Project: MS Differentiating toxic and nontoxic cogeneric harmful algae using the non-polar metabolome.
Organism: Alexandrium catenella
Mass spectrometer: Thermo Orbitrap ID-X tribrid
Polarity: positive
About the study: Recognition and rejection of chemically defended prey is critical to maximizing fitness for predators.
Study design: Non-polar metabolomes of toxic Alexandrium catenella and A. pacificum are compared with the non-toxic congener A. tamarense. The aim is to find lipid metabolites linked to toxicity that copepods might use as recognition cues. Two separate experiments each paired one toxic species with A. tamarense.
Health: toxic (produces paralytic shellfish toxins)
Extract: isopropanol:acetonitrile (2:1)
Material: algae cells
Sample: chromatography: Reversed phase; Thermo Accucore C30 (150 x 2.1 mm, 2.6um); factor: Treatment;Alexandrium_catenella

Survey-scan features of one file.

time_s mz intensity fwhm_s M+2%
345 1016.755 4.4e5 6 -
345 907.522 2.8e6 6 19
345 766.577 2.2e6 7 19
345 950.637 8.9e5 4 20
345 940.723 4.5e5 7 12
346 1026.653 4.3e6 6 26
346 1040.669 3.2e6 6 27
346 942.549 1.7e6 5 13
346 982.771 6.6e5 5 20
346 912.693 5.1e5 5 24
346 996.786 4.4e5 5 26
346 924.729 4.1e6 6 20
346 961.530 1.9e6 5 21
346 938.541 1.9e6 5 -
346 794.608 6.4e5 7 17
346 1878.088 5.2e5 4 -
347 814.641 1.4e6 5 20
347 900.671 6.7e5 8 -
347 771.533 5.9e5 7 -
347 686.572 1.4e6 4 12
348 1038.739 4.1e6 4 24
348 1122.833 3.6e6 4 31
348 1066.770 2.9e6 4 25
348 820.687 4.3e5 4 -
348 920.698 4.1e5 11 -
349 1043.695 1.2e6 4 26
350 928.703 4.7e5 8 -
350 901.675 4.3e5 9 -
351 826.598 5.2e5 5 21
351 970.749 4.2e5 8 -
351 905.627 4.2e5 8 19
352 615.496 9.1e5 4 8
352 610.541 1.6e6 5 9
353 974.539 8.8e5 4 15
353 507.525 4.1e5 6 -
354 734.593 4.5e5 8 13
356 636.556 6.4e5 6 13
359 413.266 9.2e5 22 -
359 958.771 1.2e6 4 21
359 916.724 5.6e5 4 18
360 972.786 7.2e5 4 27
360 888.693 6.3e5 5 12
362 891.527 1.5e6 5 21
362 1038.689 1.0e6 5 25
362 950.577 5.6e5 5 -
362 1070.823 4.3e5 5 25
362 951.584 2.3e6 5 20
362 973.566 2.3e6 5 20
362 1052.705 7.5e5 4 25
363 1084.839 1.5e6 6 30
365 965.719 6.3e5 6 -
365 982.771 6.1e5 6 23
365 996.786 4.0e5 6 -
365 966.739 3.6e6 6 23
365 943.663 2.2e6 6 20
367 897.622 5.2e5 12 -
369 568.566 7.0e5 5 -
370 923.637 1.1e6 12 22
370 934.713 4.0e5 5 24
370 918.682 3.7e6 5 12
370 946.713 1.8e6 12 18
370 892.666 1.2e6 17 -
370 852.614 7.6e5 4 23
370 1268.949 6.0e5 4 31
371 891.527 2.7e6 4 21
371 666.687 2.3e6 6 10
371 1404.914 2.1e6 4 40
371 1071.701 8.0e5 7 -
371 610.625 7.0e5 6 -
371 766.577 6.1e5 4 -
371 988.760 4.8e5 6 34
371 1038.690 4.7e5 5 33
371 828.614 4.4e5 4 -
371 1052.705 4.4e5 6 -
371 1057.549 4.1e5 6 33
371 565.567 4.2e6 5 8
371 907.522 2.9e6 4 23
371 652.672 1.7e6 6 12
371 636.556 6.6e5 5 -
371 1082.715 5.4e5 5 24
372 989.561 3.2e6 6 22
372 1934.151 2.1e6 4 -
372 876.671 9.8e5 8 23
372 1040.669 4.3e5 6 -
372 1415.806 4.2e5 4 32
372 1432.832 6.8e5 4 46
372 945.610 4.1e5 6 -
373 760.609 9.2e5 4 10
373 830.687 6.8e5 5 18
373 894.682 4.4e5 7 -
374 952.724 9.3e5 6 16
374 980.755 7.1e5 6 -
374 1046.745 6.8e5 10 27
374 957.679 6.4e5 4 17
374 844.703 5.8e5 12 -
374 948.729 4.3e5 6 -
374 1036.818 4.0e5 6 -
374 930.718 1.0e6 12 17
374 1048.818 5.4e5 6 -
375 978.739 7.5e5 4 -
375 1006.771 6.5e5 5 -
375 983.694 4.8e5 5 -
375 788.640 4.5e5 6 -
376 1066.722 3.3e6 5 19
376 907.642 6.9e5 8 -
376 837.517 5.4e5 5 30
376 936.771 4.6e5 4 17
377 793.578 5.2e5 7 -
377 554.551 6.6e5 4 -
377 1060.818 4.8e5 5 -
377 990.739 4.3e5 6 -
377 815.591 4.2e5 5 -
377 906.680 4.1e5 4 22
378 925.488 1.0e6 4 41
378 874.656 8.0e5 14 -
378 1030.603 4.9e5 4 47
379 943.499 2.9e6 4 41
379 959.494 2.5e6 4 37
379 944.734 6.0e5 8 -
380 908.755 4.1e6 4 16
380 928.703 1.1e6 7 -
380 984.786 6.0e5 5 16
380 1110.854 5.0e5 4 27
380 914.708 4.5e5 4 -
380 879.611 4.4e5 8 -
380 965.481 4.3e5 4 50
380 810.625 4.3e5 4 -
380 880.703 4.1e5 6 27
380 838.677 2.6e6 4 16
380 922.771 2.5e6 4 18
380 866.708 2.0e6 4 15
380 900.672 1.6e6 8 -
380 843.632 9.8e5 4 19
380 940.722 8.1e5 3 -
380 972.729 5.0e5 6 -
380 984.765 4.9e5 8 -
380 1024.812 4.7e5 5 -
381 686.572 2.1e6 6 14
381 970.750 1.1e6 7 16
381 1571.053 9.5e5 4 47
381 905.627 6.2e5 7 -
381 691.527 5.8e5 5 -
381 1025.821 5.4e5 4 -
381 948.729 4.6e5 7 -
381 774.625 4.6e5 6 -
381 938.708 2.1e6 4 -
381 966.739 1.3e6 4 13
381 900.729 6.4e5 5 18
381 943.664 6.3e5 4 -
381 906.718 4.7e5 6 -
381 1142.754 4.1e5 5 39
382 1008.786 2.7e6 4 -
382 1022.802 1.9e6 4 -
382 1096.839 4.7e5 6 -
382 480.514 1.2e6 5 6
382 969.679 6.7e5 4 20
383 1034.802 3.9e6 4 25
383 964.724 2.6e6 5 11
383 1048.818 2.2e6 4 26
383 992.755 1.6e6 4 18
384 906.661 4.3e6 4 20
384 883.585 2.2e6 4 23
384 948.708 1.1e6 3 23
384 962.724 7.7e5 4 -
384 892.666 6.1e5 4 15
384 842.687 5.7e5 4 -
384 696.577 5.6e5 7 16
385 1068.700 4.4e6 4 29
385 970.580 2.2e6 4 7
385 989.561 1.8e6 4 22
385 907.522 1.0e6 4 21
385 892.745 5.6e5 4 -
385 905.640 4.7e5 4 -
385 1875.097 4.3e5 3 41
385 866.630 4.2e5 4 -
385 966.572 2.0e6 4 -
385 904.703 7.3e5 6 -
385 868.703 5.5e5 4 -
386 1070.823 1.9e6 4 31
386 852.692 8.9e5 4 12
386 1092.738 7.9e5 4 -
386 948.786 1.2e6 4 -
386 906.739 9.2e5 4 -
386 1335.849 5.5e5 3 31
386 962.802 5.1e5 3 -
387 832.241 4.1e6 4 40
387 883.664 1.3e6 4 14
387 878.708 1.3e6 5 -
387 857.648 7.6e5 4 -
387 854.630 5.6e5 5 21
387 925.653 4.3e5 17 -
387 1160.003 9.9e5 3 36
387 859.252 7.6e5 3 42
388 591.496 1.8e6 3 6
388 586.541 1.1e6 4 -
388 413.266 8.3e5 15 -
388 1186.018 2.8e6 3 31
388 890.708 1.1e6 5 17
388 1066.755 8.6e5 5 27
388 960.786 7.9e5 5 -
388 1028.734 6.2e5 5 -
388 1181.063 5.9e5 3 -
388 1072.760 5.4e5 10 -
388 974.802 4.7e5 5 -
388 924.729 4.6e5 4 -
388 973.768 3.9e5 8 -
389 685.499 7.8e5 4 -
389 640.588 6.7e5 3 -
389 951.668 6.6e5 13 -
389 595.530 5.4e5 3 -
389 888.671 4.9e5 5 30
390 577.519 2.3e6 3 9
390 1207.079 1.8e6 3 30
390 940.723 1.5e6 5 -
390 748.609 1.0e6 6 -
390 313.274 6.9e5 4 -
390 1104.063 5.8e5 2 -
390 872.698 5.5e5 7 -
390 950.744 5.4e5 9 -
390 554.598 4.9e5 3 -
390 899.818 4.2e5 4 -
390 948.719 4.0e5 9 -
390 596.645 4.0e6 4 8
390 610.661 2.6e6 4 8
390 902.687 2.0e6 7 -
390 922.713 1.8e6 11 -
390 876.671 1.2e6 7 -
390 743.559 1.1e6 4 -
390 1010.802 8.2e5 4 24
390 927.669 5.5e5 10 -
390 1024.817 5.1e5 4 -
390 724.609 4.7e5 6 -
391 1238.049 2.4e6 3 43
391 903.563 7.8e5 5 -
391 339.289 7.7e5 5 -
391 688.609 5.1e5 4 -
391 1233.094 4.2e5 3 -
391 636.677 4.0e5 4 -
391 1056.765 3.9e5 7 -
391 643.527 2.9e6 3 9
391 535.556 9.8e5 3 -
391 838.677 9.3e5 4 -
391 736.609 8.3e5 6 -
391 908.755 6.3e5 4 33
391 907.643 6.2e5 7 -
391 975.748 6.1e5 9 -
391 806.687 5.7e5 4 -
391 622.661 5.4e5 4 -
391 972.765 5.2e5 7 -
391 749.612 4.4e5 6 -
392 864.692 2.5e6 4 15
392 603.535 9.8e5 4 -
392 1264.065 8.0e5 3 40
392 1006.807 6.6e5 3 -
392 816.614 4.4e5 4 -
392 1773.403 4.4e5 3 67
392 820.703 4.1e5 4 -
392 955.721 4.1e5 4 -
392 895.621 2.7e6 4 20
392 934.770 2.4e6 3 17
392 948.786 1.6e6 4 20
392 892.724 8.9e5 4 22
392 769.574 6.9e5 4 -
392 936.728 6.9e5 3 -
392 1118.754 4.8e5 3 -
393 918.698 1.6e6 3 -
393 774.625 8.0e5 4 -
393 962.744 6.2e5 4 -
393 832.703 5.8e5 6 -
393 1032.823 5.7e5 4 -
393 869.648 5.6e5 7 -
393 848.719 5.3e5 3 -
393 722.593 5.3e5 3 -
393 958.750 4.4e5 11 -
393 173.448 4.1e5 9 -
393 1304.881 7.9e5 4 31
393 742.656 5.8e5 4 -
393 790.656 5.3e5 4 -
393 879.600 5.3e5 4 -
393 974.745 4.1e5 3 -
394 762.625 1.3e6 6 -
394 904.703 9.2e5 9 -
394 840.671 7.1e5 4 -
394 800.604 7.0e5 3 -
394 1121.726 5.7e5 4 -
394 908.677 3.5e6 3 -
394 885.601 2.3e6 4 22
394 768.671 1.1e6 3 19
394 964.739 8.2e5 4 -
394 907.657 6.4e5 3 -
394 1000.682 6.0e5 4 -
394 826.713 5.8e5 4 -
395 932.695 3.3e6 3 19
395 950.723 1.5e6 4 19
395 892.645 1.1e6 3 -
395 1096.839 8.0e5 3 -
396 800.640 8.7e5 4 -
396 1142.787 7.2e5 4 23
396 1090.755 5.9e5 3 -
396 805.595 4.6e5 4 -
396 1112.870 4.6e5 4 -
396 1042.807 4.0e5 7 -
396 832.645 1.3e6 3 11
396 1016.740 5.8e5 4 -
396 874.692 5.5e5 3 -
396 866.687 4.4e5 4 -
396 921.679 4.2e5 4 -
397 916.724 1.6e6 4 -
397 986.802 1.5e6 3 -
397 977.684 1.2e6 7 18
397 809.569 1.1e6 3 -
397 1000.818 9.7e5 3 24
397 1012.817 4.4e5 4 -
397 748.567 1.1e6 4 69
397 800.604 8.4e5 3 -
397 1204.932 8.1e5 3 17
397 814.656 7.5e5 5 -
397 772.572 6.5e5 2 -
397 810.682 6.1e5 4 -
397 814.619 5.6e5 2 -
397 786.589 4.9e5 4 -
398 886.713 1.8e6 4 16
398 807.593 1.7e6 4 -
398 479.392 8.2e5 28 -
398 764.574 6.7e5 28 -
398 1041.801 3.9e5 4 -
398 971.695 2.5e6 3 22
398 928.760 1.3e6 3 -
398 458.420 4.7e5 7 -
398 918.682 4.3e5 5 -
399 997.710 1.9e6 3 19
399 1369.821 1.1e6 3 21
399 1242.860 5.9e5 4 45
399 862.656 4.2e5 3 -
399 863.659 4.2e5 3 -
399 1020.786 3.5e6 3 17
399 798.640 2.5e6 6 19
399 967.616 1.0e6 3 18
399 1097.759 9.8e5 2 -
399 1386.847 8.4e5 4 41
399 1054.721 8.1e5 3 29
399 822.682 6.9e5 4 -
399 984.765 6.7e5 4 -
399 1048.818 6.4e5 4 -
399 874.708 4.9e5 9 -
399 1020.769 4.6e5 3 -
399 932.791 4.6e5 4 -
400 930.718 1.7e6 10 -
400 920.697 1.3e6 4 -
400 1148.870 1.1e6 3 23
400 914.687 7.4e5 4 22
400 1188.849 7.2e5 4 -
400 1121.691 5.8e5 3 -
400 1582.138 5.2e5 3 83
400 1092.771 4.5e5 3 -
401 1599.084 3.5e6 3 54
401 946.713 2.5e6 16 -
401 924.729 1.5e6 5 -
401 1099.709 1.5e6 3 20
401 862.713 9.8e5 4 -
401 878.687 4.5e5 9 -
401 956.734 3.7e6 6 22
401 858.661 2.3e6 3 11
401 904.703 1.9e6 5 -
401 1120.769 1.9e6 3 -
401 928.702 1.7e6 8 -
401 914.723 1.1e6 2 -
401 835.585 7.6e5 3 -
401 985.768 5.5e5 4 -
401 806.687 5.2e5 3 -
401 974.781 5.2e5 4 -
401 864.693 4.9e5 3 -
401 998.744 4.6e5 15 -
401 942.776 4.5e5 2 -
401 962.723 4.4e5 3 -
402 990.754 3.8e6 3 -
402 911.616 3.3e6 3 25
402 900.708 1.7e6 3 30
402 933.672 1.4e6 3 -
402 842.629 1.2e6 3 -
402 766.656 1.1e6 3 27
402 740.640 8.9e5 3 -
402 998.781 6.4e5 7 -
402 904.761 5.2e5 3 -
402 980.758 4.9e5 10 -
402 1443.403 4.0e5 2 -
402 1796.290 3.9e5 2 -
402 902.688 1.4e6 6 -
402 1024.797 7.9e5 9 -
402 970.770 6.0e5 9 -
402 895.665 5.5e5 3 -
402 852.729 5.4e5 2 -
402 890.708 4.4e5 4 -
403 954.718 2.5e6 7 -
403 872.698 2.3e6 8 -
403 806.630 1.5e6 3 21
403 1190.917 1.2e6 3 32
403 1038.812 5.7e5 3 -
403 894.661 5.6e5 4 -
403 887.569 3.2e6 3 17
